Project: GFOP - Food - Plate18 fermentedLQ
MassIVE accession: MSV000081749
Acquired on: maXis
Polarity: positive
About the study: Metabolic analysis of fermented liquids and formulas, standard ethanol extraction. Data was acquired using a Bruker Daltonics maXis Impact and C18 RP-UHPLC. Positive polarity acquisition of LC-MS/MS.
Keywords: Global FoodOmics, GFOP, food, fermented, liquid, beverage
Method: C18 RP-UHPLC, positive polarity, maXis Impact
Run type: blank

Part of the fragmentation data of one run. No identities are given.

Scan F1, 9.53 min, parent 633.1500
| m/z | rel. int. |
|---|---|
| 633.1502 | 100 |
| 357.0675 | 19 |
| 355.0696 | 11 |
| 356.0700 | 8 |
| 223.0627 | 7 |
| 301.0600 | 7 |
| 287.0063 | 6 |
| 225.0466 | 6 |
| 299.0592 | 6 |
| 285.0079 | 6 |
| 300.0620 | 6 |
| 358.0663 | 5 |
| 286.0096 | 5 |
| 361.0270 | 5 |
| 224.0630 | 4 |
| 227.0380 | 3 |
| 283.0472 | 3 |
| 373.0982 | 3 |
| 359.0312 | 3 |
| 226.0458 | 2 |
| 359.0594 | 2 |
| 282.0501 | 2 |
| 302.0623 | 2 |
| 268.9972 | 2 |
| 281.0505 | 2 |
| 149.0445 | 2 |
| 431.0910 | 2 |
| 371.1033 | 1 |

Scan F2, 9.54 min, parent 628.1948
| m/z | rel. int. |
|---|---|
| 355.0690 | 100 |
| 299.0605 | 52 |
| 223.0619 | 49 |
| 356.0695 | 35 |
| 285.0094 | 34 |
| 359.0281 | 25 |
| 371.1002 | 23 |
| 225.0422 | 22 |
| 357.0686 | 20 |
| 300.0622 | 15 |
| 281.0501 | 12 |
| 286.0092 | 10 |
| 266.9997 | 10 |
| 224.0646 | 9 |
| 429.0888 | 8 |
| 360.0284 | 8 |
| 301.0584 | 7 |
| 341.0172 | 7 |
| 297.0811 | 7 |
| 372.1007 | 7 |
| 167.0534 | 7 |
| 149.0436 | 5 |
| 373.0859 | 5 |
| 287.0096 | 5 |
| 430.0875 | 5 |
| 73.0480 | 5 |
| 361.0260 | 5 |
| 358.0658 | 4 |

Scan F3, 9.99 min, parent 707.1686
| m/z | rel. int. |
|---|---|
| 707.1692 | 100 |
| 357.0679 | 10 |
| 356.0693 | 7 |
| 355.0699 | 5 |
| 223.0622 | 5 |
| 373.0941 | 5 |
| 301.0603 | 4 |
| 225.0445 | 4 |
| 300.0565 | 4 |
| 359.0293 | 4 |
| 299.0826 | 4 |
| 431.0852 | 3 |
| 372.1084 | 3 |
| 358.0675 | 3 |
| 299.0591 | 3 |

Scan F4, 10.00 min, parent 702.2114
| m/z | rel. int. |
|---|---|
| 355.0707 | 100 |
| 299.0615 | 50 |
| 359.0280 | 44 |
| 223.0620 | 40 |
| 356.0713 | 30 |
| 371.0989 | 27 |
| 357.0661 | 26 |
| 285.0060 | 24 |
| 429.0882 | 20 |
| 297.0824 | 15 |
| 225.0439 | 14 |
| 360.0308 | 13 |
| 341.0128 | 13 |
| 300.0663 | 12 |
| 281.0481 | 10 |
| 445.1187 | 10 |
| 430.0935 | 10 |
| 301.0614 | 9 |
| 361.0286 | 8 |
| 372.1040 | 8 |
| 603.5342 | 8 |
| 224.0603 | 7 |
| 149.0432 | 6 |
| 286.0094 | 6 |
| 167.0547 | 6 |
| 266.9987 | 6 |
| 431.0834 | 5 |
| 604.5417 | 5 |

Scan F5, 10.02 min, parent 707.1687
| m/z | rel. int. |
|---|---|
| 707.1696 | 100 |
| 357.0676 | 10 |
| 355.0701 | 8 |
| 356.0695 | 6 |
| 299.0614 | 5 |
| 361.0273 | 5 |
| 223.0625 | 4 |
| 301.0578 | 4 |
| 225.0580 | 3 |
| 224.0627 | 3 |
| 373.0965 | 3 |
| 300.0630 | 3 |
| 358.0714 | 3 |
| 285.0070 | 3 |
| 359.0287 | 3 |
| 287.0090 | 2 |
| 431.0877 | 2 |
| 360.0258 | 2 |
| 286.0096 | 2 |
| 371.0988 | 2 |
| 372.1002 | 1 |
| 167.0553 | 1 |
| 341.0150 | 1 |
| 430.0874 | 1 |
| 362.0258 | 1 |
| 343.0152 | 1 |
| 297.0847 | 1 |
| 281.0474 | 1 |

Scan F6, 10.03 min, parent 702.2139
| m/z | rel. int. |
|---|---|
| 355.0688 | 100 |
| 299.0613 | 58 |
| 359.0270 | 47 |
| 356.0705 | 44 |
| 223.0629 | 43 |
| 371.0999 | 29 |
| 285.0093 | 29 |
| 357.0672 | 20 |
| 225.0433 | 19 |
| 429.0886 | 18 |
| 281.0507 | 15 |
| 360.0269 | 14 |
| 341.0177 | 13 |
| 430.0877 | 12 |
| 297.0803 | 12 |
| 300.0619 | 12 |
| 224.0646 | 11 |
| 167.0541 | 10 |
| 361.0293 | 9 |
| 445.1208 | 9 |
| 372.1017 | 9 |
| 149.0441 | 9 |
| 301.0599 | 8 |
| 373.0862 | 7 |
| 286.0095 | 7 |
| 266.9955 | 7 |
| 73.0479 | 6 |
| 431.0869 | 6 |

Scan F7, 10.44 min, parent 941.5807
| m/z | rel. int. |
|---|---|
| 773.6634 | 100 |
| 774.6661 | 53 |
| 775.6631 | 11 |
| 305.9814 | 8 |
| 495.4424 | 6 |
| 938.5630 | 5 |
| 517.4248 | 4 |

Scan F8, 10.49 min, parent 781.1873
| m/z | rel. int. |
|---|---|
| 781.1884 | 100 |
| 355.0705 | 14 |
| 356.0707 | 13 |
| 357.0678 | 12 |
| 299.0594 | 9 |
| 223.0621 | 8 |
| 359.0292 | 6 |
| 285.0081 | 6 |
| 373.0986 | 5 |
| 360.0281 | 5 |
| 301.0596 | 5 |
| 361.0281 | 5 |
| 300.0625 | 5 |
| 371.0986 | 4 |
| 358.0655 | 4 |
| 372.1016 | 4 |
| 225.0580 | 4 |
| 431.0877 | 3 |
| 281.0508 | 3 |
| 224.0633 | 3 |
| 430.0869 | 3 |
| 286.0063 | 3 |
| 184.0725 | 3 |
| 287.0077 | 3 |
| 149.0452 | 2 |
| 167.0539 | 2 |
| 343.0134 | 2 |
| 681.5840 | 2 |

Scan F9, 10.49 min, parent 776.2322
| m/z | rel. int. |
|---|---|
| 355.0699 | 100 |
| 299.0610 | 47 |
| 371.1006 | 38 |
| 359.0285 | 36 |
| 223.0633 | 32 |
| 356.0711 | 32 |
| 429.0887 | 22 |
| 285.0094 | 21 |
| 357.0679 | 20 |
| 773.6663 | 15 |
| 300.0617 | 12 |
| 372.1012 | 12 |
| 360.0285 | 12 |
| 281.0514 | 11 |
| 225.0435 | 11 |
| 297.0818 | 10 |
| 774.6660 | 10 |
| 373.0952 | 9 |
| 430.0869 | 8 |
| 445.1224 | 8 |
| 149.0444 | 8 |
| 361.0265 | 8 |
| 341.0167 | 7 |
| 224.0645 | 7 |
| 267.0001 | 6 |
| 431.0861 | 6 |
| 286.0087 | 5 |
| 167.0538 | 5 |

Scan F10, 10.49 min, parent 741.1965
| m/z | rel. int. |
|---|---|
| 299.0612 | 100 |
| 359.0275 | 49 |
| 239.0940 | 36 |
| 149.0450 | 30 |
| 300.0618 | 29 |
| 415.0346 | 26 |
| 167.0553 | 25 |
| 225.0425 | 24 |
| 281.0500 | 22 |
| 355.0696 | 20 |
| 360.0283 | 17 |
| 341.0180 | 16 |
| 416.0358 | 16 |
| 429.0890 | 14 |
| 344.9766 | 13 |
| 285.0088 | 12 |
| 301.0595 | 11 |
| 221.0848 | 11 |
| 147.0651 | 10 |
| 417.0352 | 7 |
| 356.0742 | 7 |
| 361.0239 | 7 |
| 282.0532 | 6 |
| 240.0927 | 6 |
| 503.1043 | 6 |
| 342.0177 | 6 |
| 430.0910 | 5 |
| 345.9770 | 5 |

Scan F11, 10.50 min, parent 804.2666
| m/z | rel. int. |
|---|---|
| 184.0723 | 100 |
| 661.6121 | 29 |
| 662.6137 | 13 |
| 185.0760 | 5 |
| 801.6716 | 4 |

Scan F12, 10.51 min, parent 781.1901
| m/z | rel. int. |
|---|---|
| 781.1896 | 100 |
| 357.0696 | 20 |
| 355.0681 | 15 |
| 356.0708 | 12 |
| 299.0618 | 9 |
| 359.0296 | 8 |
| 223.0609 | 8 |
| 361.0244 | 8 |
| 301.0602 | 8 |
| 184.0721 | 7 |
| 358.0716 | 6 |
| 371.1015 | 6 |
| 285.0103 | 5 |
| 286.0088 | 5 |
| 373.0973 | 5 |
| 224.0653 | 5 |
| 360.0284 | 4 |
| 659.5963 | 4 |
| 681.5735 | 4 |
| 225.0590 | 4 |
| 300.0609 | 4 |
| 225.0460 | 4 |
| 431.0840 | 3 |
| 372.1028 | 3 |
| 149.0456 | 3 |
| 429.0908 | 3 |
| 167.0545 | 3 |
| 779.5582 | 3 |

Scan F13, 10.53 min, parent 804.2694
| m/z | rel. int. |
|---|---|
| 184.0722 | 100 |
| 661.6149 | 29 |
| 662.6154 | 18 |
| 185.0797 | 9 |
| 801.6844 | 4 |
| 801.5419 | 3 |

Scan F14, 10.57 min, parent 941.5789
| m/z | rel. int. |
|---|---|
| 773.6636 | 100 |
| 774.6660 | 49 |
| 775.6659 | 13 |
| 305.9764 | 6 |
| 195.0872 | 4 |
| 776.6656 | 3 |

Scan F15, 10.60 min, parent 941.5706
| m/z | rel. int. |
|---|---|
| 773.6657 | 100 |
| 774.6666 | 45 |
| 775.6698 | 13 |
| 517.4241 | 4 |

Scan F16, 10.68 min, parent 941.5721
| m/z | rel. int. |
|---|---|
| 773.6650 | 100 |
| 774.6696 | 47 |
| 775.6707 | 14 |
| 517.4183 | 5 |
| 776.6741 | 3 |
| 551.5087 | 3 |
| 495.4463 | 3 |

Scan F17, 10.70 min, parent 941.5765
| m/z | rel. int. |
|---|---|
| 773.6628 | 100 |
| 774.6653 | 62 |
| 775.6708 | 15 |
| 195.0887 | 4 |
| 517.4215 | 4 |
| 573.4889 | 3 |
| 495.4446 | 3 |
| 305.9787 | 3 |

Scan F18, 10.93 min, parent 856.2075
| m/z | rel. int. |
|---|---|
| 856.2072 | 100 |
| 357.0678 | 26 |
| 355.0697 | 21 |
| 356.0696 | 18 |
| 299.0603 | 14 |
| 373.0979 | 12 |
| 361.0254 | 10 |
| 358.0657 | 10 |
| 223.0640 | 8 |
| 301.0598 | 8 |
| 359.0294 | 8 |
| 431.0868 | 8 |
| 300.0618 | 7 |
| 371.0994 | 7 |
| 372.1008 | 6 |
| 447.1213 | 6 |
| 285.0102 | 5 |
| 360.0247 | 5 |
| 359.0649 | 4 |
| 374.0985 | 4 |
| 432.0844 | 4 |
| 287.0070 | 4 |
| 430.0887 | 4 |
| 281.0529 | 3 |
| 225.0474 | 3 |
| 362.0308 | 3 |
| 224.0633 | 3 |
| 375.0757 | 3 |

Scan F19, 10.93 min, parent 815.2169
| m/z | rel. int. |
|---|---|
| 355.0701 | 100 |
| 184.0717 | 67 |
| 299.0610 | 60 |
| 239.0937 | 44 |
| 356.0703 | 41 |
| 149.0443 | 30 |
| 281.0518 | 29 |
| 359.0300 | 29 |
| 285.0082 | 28 |
| 225.0427 | 28 |
| 357.0689 | 22 |
| 240.0945 | 22 |
| 167.0534 | 21 |
| 415.0368 | 20 |
| 300.0646 | 20 |
| 221.0833 | 14 |
| 147.0654 | 14 |
| 360.0320 | 13 |
| 429.0896 | 13 |
| 373.0795 | 13 |
| 286.0076 | 12 |
| 301.0576 | 12 |
| 418.9955 | 11 |
| 495.4349 | 10 |
| 341.0194 | 9 |
| 241.0912 | 9 |
| 344.9765 | 9 |
| 267.0012 | 8 |

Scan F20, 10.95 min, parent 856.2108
| m/z | rel. int. |
|---|---|
| 856.2103 | 100 |
| 357.0697 | 34 |
| 356.0703 | 25 |
| 355.0677 | 21 |
| 223.0625 | 14 |
| 373.0999 | 14 |
| 299.0634 | 12 |
| 301.0591 | 11 |
| 358.0673 | 10 |
| 372.1049 | 9 |
| 359.0302 | 9 |
| 431.0851 | 9 |
| 224.0642 | 8 |
| 300.0645 | 8 |
| 287.0048 | 7 |
| 371.1019 | 7 |
| 799.6879 | 7 |
| 773.6620 | 7 |
| 359.0605 | 7 |
| 360.0335 | 7 |
| 361.0275 | 7 |
| 285.0065 | 5 |
| 149.0448 | 5 |
| 800.6824 | 5 |
| 225.0444 | 5 |
| 374.0986 | 4 |
| 362.0243 | 4 |
| 429.0963 | 4 |

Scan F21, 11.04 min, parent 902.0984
| m/z | rel. int. |
|---|---|
| 902.1002 | 100 |
| 899.7678 | 16 |
| 773.6584 | 15 |
| 898.7606 | 12 |
| 774.6643 | 8 |
| 603.5322 | 6 |
| 200.1227 | 5 |
| 765.5019 | 4 |

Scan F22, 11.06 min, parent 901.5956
| m/z | rel. int. |
|---|---|
| 901.6017 | 100 |
| 898.7585 | 21 |
| 899.7584 | 21 |
| 897.7433 | 15 |
| 773.6646 | 13 |
| 774.6671 | 12 |
| 533.3306 | 4 |
| 603.5380 | 4 |

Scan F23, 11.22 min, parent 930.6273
| m/z | rel. int. |
|---|---|
| 930.6201 | 100 |
| 533.3360 | 4 |
| 200.1229 | 4 |
| 181.0759 | 4 |
| 773.6737 | 4 |
| 927.7880 | 4 |
| 475.2818 | 3 |
| 928.1226 | 3 |

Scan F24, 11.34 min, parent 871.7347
| m/z | rel. int. |
|---|---|
| 871.7377 | 100 |
| 321.2359 | 10 |
| 615.4957 | 6 |
| 800.6821 | 6 |
| 799.6866 | 4 |
| 495.4472 | 3 |

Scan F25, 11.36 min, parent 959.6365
| m/z | rel. int. |
|---|---|
| 959.6385 | 100 |
| 475.2883 | 4 |
| 957.6633 | 4 |
| 957.1456 | 4 |
| 591.3774 | 4 |

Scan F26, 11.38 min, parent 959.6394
| m/z | rel. int. |
|---|---|
| 959.6407 | 100 |
| 957.6536 | 5 |
| 475.2727 | 3 |

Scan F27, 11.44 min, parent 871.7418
| m/z | rel. int. |
|---|---|
| 871.7380 | 100 |
| 321.2390 | 7 |
| 800.6908 | 7 |
| 801.6990 | 5 |
| 615.4874 | 5 |
| 799.6753 | 4 |
| 800.6428 | 4 |
| 551.5015 | 3 |
| 552.5104 | 3 |

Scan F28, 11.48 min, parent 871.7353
| m/z | rel. int. |
|---|---|
| 871.7382 | 100 |
| 321.2391 | 8 |
| 800.6763 | 7 |
| 799.6807 | 7 |
| 615.4951 | 5 |
| 801.6913 | 4 |
| 616.4944 | 3 |
